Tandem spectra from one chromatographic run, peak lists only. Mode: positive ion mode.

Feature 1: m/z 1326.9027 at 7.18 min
**big peaks, >30%** 495.263,551.328,607.388,608.390,663.451,664.450
**mid-size peaks, 5-30%** 226.958,395.176,439.205,440.207,496.259,496.304,545.384,552.327

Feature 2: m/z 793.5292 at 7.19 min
**big peaks, >30%** 130.161,206.146,460.293,538.337,619.609,685.426,686.421,793.531
**mid-size peaks, 5-30%** 140.084,175.088,363.201,363.930,528.546,662.374

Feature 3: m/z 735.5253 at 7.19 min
**big peaks, >30%** 333.196,364.180,439.202,479.246,495.269,663.471,735.520
**mid-size peaks, 5-30%** 234.879,385.217,574.969,607.400,609.396,692.914,722.342

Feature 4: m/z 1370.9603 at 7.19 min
**big peaks, >30%** 663.451,664.457
**mid-size peaks, 5-30%** 440.221,495.276,551.314,552.331,607.384,608.397,665.447,686.443,701.438,708.519,709.519,918.672

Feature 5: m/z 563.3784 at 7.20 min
**big peaks, >30%** 561.391,563.371
**mid-size peaks, 5-30%** 124.084,147.124,173.918,184.973,308.306,340.193,347.289,383.220,385.659,447.323,519.376,561.142

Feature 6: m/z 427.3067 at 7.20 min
**big peaks, >30%** 107.089,155.082,177.122,257.150,427.304
**mid-size peaks, 5-30%** 172.109,172.130,181.088,184.890,210.146,311.291,354.256,355.223,380.404

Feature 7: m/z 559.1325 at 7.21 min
**big peaks, >30%** 182.889,220.936,252.015,267.995,278.307,343.118,401.695,421.250,427.330,467.116,514.434,515.401,543.318,559.130

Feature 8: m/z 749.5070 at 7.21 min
**big peaks, >30%** 685.439,749.503
**mid-size peaks, 5-30%** 98.102,300.207,380.998,431.929,439.207,663.424,686.436,691.412,701.612,709.374,711.500,747.481

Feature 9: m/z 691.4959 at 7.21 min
**big peaks, >30%** 361.182,551.325,687.443,688.440,691.492
**mid-size peaks, 5-30%** 129.990,297.221,330.853,406.793,429.282,467.774,470.775,553.342,686.276

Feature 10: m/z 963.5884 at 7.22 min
**big peaks, >30%** 298.240,301.140,685.432
**mid-size peaks, 5-30%** 252.790,297.169,298.070,300.236,301.191,301.245,302.155,304.304,607.874,685.500,686.433

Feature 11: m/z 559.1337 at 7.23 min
**big peaks, >30%** 131.091,178.103,215.070,233.186,243.118,267.110,281.045,315.137,400.758,514.290,528.267,531.437,539.418,559.132

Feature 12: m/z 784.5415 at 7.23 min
**big peaks, >30%** 122.097
**mid-size peaks, 5-30%** 63.079,106.069,123.055,123.093,124.088,495.266,551.336,586.349,607.389,608.405,635.393,685.419,686.438

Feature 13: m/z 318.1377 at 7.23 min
**big peaks, >30%** 114.010,116.009,141.023,143.017,145.062,161.098
**mid-size peaks, 5-30%** 86.960,99.975,102.100,115.013,119.089,140.860,146.075,148.108

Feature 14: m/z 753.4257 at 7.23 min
**big peaks, >30%** 685.428,686.439
**mid-size peaks, 5-30%** 94.065,258.198,296.902,340.795,419.250,423.258,608.144,663.458,685.525,687.436,750.462,750.509

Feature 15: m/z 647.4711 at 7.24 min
**big peaks, >30%** 647.465
**mid-size peaks, 5-30%** 90.978,127.077,129.990,142.934,145.053,151.972,184.892,198.043,282.168,527.421,561.398,562.404,644.400

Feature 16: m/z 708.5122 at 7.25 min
**big peaks, >30%** 439.206,495.259,496.266,551.324,552.332,608.398,706.469
**mid-size peaks, 5-30%** 383.143,440.204,607.392,663.450,664.450,705.476,706.952

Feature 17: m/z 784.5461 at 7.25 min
**big peaks, >30%** 122.096,123.098
**mid-size peaks, 5-30%** 118.086,124.088,134.098,202.867,224.178,254.117,293.909,383.148,551.330,552.335,609.408,682.455

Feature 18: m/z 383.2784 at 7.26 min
**big peaks, >30%** 130.072,172.119,180.095,187.837,201.173,224.142,261.222,296.323,301.239,317.803,338.126,339.327,340.182,381.259

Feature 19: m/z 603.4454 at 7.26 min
**big peaks, >30%** 517.360,603.438
**mid-size peaks, 5-30%** 128.955,143.013,159.103,231.097,275.049,316.184,360.751,495.273,515.220,535.298,543.531,600.389

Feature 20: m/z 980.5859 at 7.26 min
**big peaks, >30%** 141.022,178.124,318.138,319.134,320.135,685.429,686.435
**mid-size peaks, 5-30%** 148.107,293.220,305.000,314.226,319.178,616.344,664.478

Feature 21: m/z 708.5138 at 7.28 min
**big peaks, >30%** 383.136,439.199,495.267,496.262,551.328,607.391
**mid-size peaks, 5-30%** 384.145,440.201,552.334,608.390,663.449,687.484,705.456,705.531

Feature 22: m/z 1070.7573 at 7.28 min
**big peaks, >30%** 221.176,250.179,685.435,686.433
**mid-size peaks, 5-30%** 50.981,220.169,236.166,247.733,249.167,251.179,266.176,358.306,363.305,687.434

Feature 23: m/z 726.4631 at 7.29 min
**big peaks, >30%** 685.434,686.438
**mid-size peaks, 5-30%** 687.438

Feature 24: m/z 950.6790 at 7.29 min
**big peaks, >30%** 288.232
**mid-size peaks, 5-30%** 289.235,290.285,685.429,686.448
**small peaks, <5%** 165.193,220.942,229.089,278.307,285.051,288.181,289.131,291.156,409.116

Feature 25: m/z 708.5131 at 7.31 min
**big peaks, >30%** 383.138,495.267,496.266,551.325,607.390
**mid-size peaks, 5-30%** 195.141,233.119,439.200,440.212,443.291,554.344,663.460,705.491,706.930

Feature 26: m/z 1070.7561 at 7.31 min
**big peaks, >30%** 685.429,686.437
**mid-size peaks, 5-30%** 221.179,266.176,294.196,358.300,359.317,405.329,408.271,408.351,409.251,413.260,685.332,687.428

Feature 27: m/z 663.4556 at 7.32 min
**big peaks, >30%** 383.138,439.203,495.265,496.268,551.327
**mid-size peaks, 5-30%** 327.077,328.085,384.143,440.203,441.209,552.330,607.390,608.389,661.446

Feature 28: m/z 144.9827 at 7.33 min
**big peaks, >30%** 103.954,131.079,131.961
**mid-size peaks, 5-30%** 105.957,132.066

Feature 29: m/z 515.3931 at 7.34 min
**big peaks, >30%** 515.392
**mid-size peaks, 5-30%** 109.094,109.112,124.117,136.124,203.132,248.169,287.219,314.099,352.822,363.823,374.461,395.009,427.185

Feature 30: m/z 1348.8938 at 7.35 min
**big peaks, >30%** 685.435,686.438
**mid-size peaks, 5-30%** 687.440
**small peaks, <5%** 688.448

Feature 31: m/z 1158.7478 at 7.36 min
**big peaks, >30%** 496.294,497.296,685.434,686.436
**mid-size peaks, 5-30%** 687.440
**small peaks, <5%** 236.156,364.203,419.248,475.316,494.445,498.298,499.374,686.068,688.437

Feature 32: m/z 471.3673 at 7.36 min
**big peaks, >30%** 250.065,306.124,362.187,471.370
**mid-size peaks, 5-30%** 117.065,174.032,184.887,200.093,214.808,227.003,251.067,307.119,363.198,468.821

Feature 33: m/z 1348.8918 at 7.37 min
**big peaks, >30%** 685.434,686.438
**mid-size peaks, 5-30%** 687.438
**small peaks, <5%** 688.469

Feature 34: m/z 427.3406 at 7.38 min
**big peaks, >30%** 427.339
**mid-size peaks, 5-30%** 144.014,159.105,161.103,184.887,199.050,213.111,230.193,274.169,284.104,385.243,425.201,425.332,425.398

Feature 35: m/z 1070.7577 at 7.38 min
**big peaks, >30%** 250.181,685.439,686.431
**mid-size peaks, 5-30%** 100.945,195.169,213.023,231.881,255.935,266.177,406.325,411.301,412.335,414.277,687.443

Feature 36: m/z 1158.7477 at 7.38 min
**big peaks, >30%** 232.057,494.471,496.294,685.439,686.415
**mid-size peaks, 5-30%** 97.068,305.100,330.256,369.200,491.418,498.394,499.390,607.412,625.215

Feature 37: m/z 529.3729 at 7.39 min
**big peaks, >30%** 529.367
**mid-size peaks, 5-30%** 123.121,189.045,219.905,223.059,246.069,247.104,265.126,295.813,327.697,440.785,465.371,483.364,527.334

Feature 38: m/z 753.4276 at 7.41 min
**big peaks, >30%** 94.065,177.106,275.340,345.282,552.327,608.365,627.207,685.430,686.422,687.418,709.372,711.369,750.482,751.829

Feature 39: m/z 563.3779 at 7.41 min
**big peaks, >30%** 145.055,158.965,173.076,190.122,282.272,291.886,340.292,488.347,507.582,519.318,526.366,553.338,561.339,561.396

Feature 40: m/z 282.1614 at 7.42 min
**big peaks, >30%** 119.090,120.057,154.065,197.117,226.097,282.159
**mid-size peaks, 5-30%** 58.941,123.082,129.071,135.084,169.068,182.073,183.067,184.070

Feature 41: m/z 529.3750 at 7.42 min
**big peaks, >30%** 529.372
**mid-size peaks, 5-30%** 118.049,126.054,159.093,178.127,183.116,186.041,224.137,225.091,228.981,256.196,318.173,327.106,348.069

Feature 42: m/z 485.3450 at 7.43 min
**big peaks, >30%** 485.345
**mid-size peaks, 5-30%** 121.100,152.041,162.132,184.011,188.941,203.881,215.892,231.115,233.080,298.857,347.256,419.194,448.364

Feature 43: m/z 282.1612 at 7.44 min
**big peaks, >30%** 75.104,110.977,154.062,161.133,168.086,177.976,197.081,211.799,216.017,226.098,227.105,237.144,252.717,282.162

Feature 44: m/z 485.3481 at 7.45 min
**big peaks, >30%** 485.345
**mid-size peaks, 5-30%** 129.990,161.125,276.226,324.072,354.241,360.978,381.204,412.371,435.245,442.650,448.658,483.333,483.383

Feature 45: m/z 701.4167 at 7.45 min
**big peaks, >30%** 235.062,278.832,313.201,313.229,313.310,381.290,385.237,401.304,419.238,530.392,687.700,699.362,699.471,701.413

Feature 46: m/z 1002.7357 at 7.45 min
**big peaks, >30%** 339.288,685.428
**mid-size peaks, 5-30%** 157.026,158.962,337.113,338.232,340.291,341.269,495.264,551.326,607.385,663.487,686.439,687.436

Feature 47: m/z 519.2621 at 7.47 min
**big peaks, >30%** 519.258
**mid-size peaks, 5-30%** 161.135,203.026,204.142,251.144,316.049,331.110,345.248,348.718,360.342,373.860,404.095,462.733,517.362

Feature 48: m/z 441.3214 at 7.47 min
**big peaks, >30%** 352.677,441.322
**mid-size peaks, 5-30%** 140.147,141.951,189.159,315.155,321.068,330.126,352.318,353.180,353.671,354.162,373.691,428.135

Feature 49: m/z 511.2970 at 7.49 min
**big peaks, >30%** 275.117,511.297
**mid-size peaks, 5-30%** 131.091,156.154,177.917,184.889,230.153,261.129,409.237,422.803,424.352,467.323,481.284,482.283

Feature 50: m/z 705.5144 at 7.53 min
**big peaks, >30%** 495.259,607.383,705.504
**mid-size peaks, 5-30%** 184.893,197.973,232.111,365.214,439.214,465.306,551.355,552.324,644.415,663.547,694.418

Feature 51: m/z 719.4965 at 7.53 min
**big peaks, >30%** 495.259,519.260,551.318,607.390,719.496
**mid-size peaks, 5-30%** 195.923,378.822,383.144,439.208,440.208,467.791,496.265,596.261,717.492

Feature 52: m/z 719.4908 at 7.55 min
**big peaks, >30%** 202.114,244.165,252.091,383.137,439.195,495.274,496.270,497.268,519.251,519.278,522.278,552.329,607.380,719.484

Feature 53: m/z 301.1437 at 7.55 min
**big peaks, >30%** 272.203,286.216,287.221
**mid-size peaks, 5-30%** 119.007,158.183,189.143,198.130,210.816,212.243,230.153,231.153,245.180,270.192,274.808

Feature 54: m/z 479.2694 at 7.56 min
**big peaks, >30%** 251.049,479.265
**mid-size peaks, 5-30%** 46.986,95.082,104.113,176.025,202.151,252.049,253.052,293.851,308.117,309.112,327.272,467.955

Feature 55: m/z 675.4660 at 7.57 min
**big peaks, >30%** 675.459
**mid-size peaks, 5-30%** 115.077,324.878,367.141,495.268,519.241,520.278,537.389,551.331,551.508,578.381,607.408,614.378,647.161

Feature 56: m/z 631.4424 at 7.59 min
**big peaks, >30%** 631.440
**mid-size peaks, 5-30%** 140.081,158.095,225.064,226.946,285.000,299.070,313.204,355.069,495.707,513.207,519.253,560.198,629.487

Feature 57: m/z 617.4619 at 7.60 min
**big peaks, >30%** 122.094,129.988,227.198,231.133,239.135,283.052,304.172,309.331,323.241,497.268,582.039,614.719,614.899,615.374

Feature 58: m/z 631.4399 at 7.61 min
**big peaks, >30%** 631.437
**mid-size peaks, 5-30%** 106.069,165.088,174.157,198.794,247.195,356.270,486.542,489.338,521.469,538.097,554.879,587.420,628.898

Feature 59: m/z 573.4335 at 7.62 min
**big peaks, >30%** 100.081,133.065,147.112,158.955,189.091,212.095,228.138,231.088,304.262,308.313,533.408,571.381,571.445,573.431

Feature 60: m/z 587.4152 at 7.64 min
**big peaks, >30%** 587.413
**mid-size peaks, 5-30%** 107.089,207.210,220.809,240.115,254.876,337.303,417.155,489.404,519.251,520.259,585.408,585.497,585.536

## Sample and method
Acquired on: maXis
Run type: standard
Dose: 10 µM
Extract: methanol
Study: NIH Pharmacologically Active Library
MassIVE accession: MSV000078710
